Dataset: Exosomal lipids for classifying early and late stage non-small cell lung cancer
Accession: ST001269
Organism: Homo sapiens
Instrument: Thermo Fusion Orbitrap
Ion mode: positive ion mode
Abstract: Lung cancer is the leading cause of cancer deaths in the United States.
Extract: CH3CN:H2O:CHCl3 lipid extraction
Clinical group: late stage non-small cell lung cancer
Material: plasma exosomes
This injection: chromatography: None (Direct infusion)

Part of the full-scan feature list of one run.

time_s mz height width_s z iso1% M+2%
487 200.126 1.1e5 32 - - -
487 275.162 1.1e5 48 - - -
487 585.428 1.1e5 178 - - -
487 309.206 1.0e5 65 - - -
487 256.263 1.0e5 70 - - -
487 280.097 9.8e4 285 - - -
487 386.238 9.8e4 226 - - -
487 311.185 9.8e4 54 - - -
487 458.348 9.7e4 291 - - -
487 518.317 9.4e4 108 - - -
487 366.373 9.2e4 285 - - -
487 352.160 8.9e4 280 - - -
487 349.178 8.9e4 65 - - -
487 430.265 8.8e4 248 - - -
487 309.242 8.8e4 38 - - -
487 284.295 8.4e4 285 - - -
487 626.484 8.0e4 65 - - -
487 582.458 7.7e4 135 - - -
487 611.501 7.6e4 97 - - -
487 540.330 7.0e4 54 - - -
487 494.405 6.7e4 54 - - -
487 279.232 6.2e4 43 - - -
492 193.122 4.5e6 38 1 12 -
492 221.154 3.1e6 38 1 13 -
492 219.174 2.4e6 54 1 15 -
492 529.462 1.3e6 48 1 6 6
492 235.169 1.2e6 275 1 14 -
492 209.117 9.7e5 43 1 10 -
492 299.185 7.7e5 32 1 15 -
492 331.224 7.5e5 48 1 17 -
492 271.154 6.6e5 38 1 16 -
492 179.107 6.2e5 38 - - -
492 249.185 6.1e5 38 - - -
492 225.112 5.5e5 38 - - -
492 239.128 5.5e5 48 - - -
492 530.465 4.8e5 48 1 15 -
492 255.159 4.5e5 38 - - -
492 277.216 4.3e5 38 1 21 -
492 578.514 4.3e5 48 1 42 -
492 303.193 4.1e5 43 1 20 -
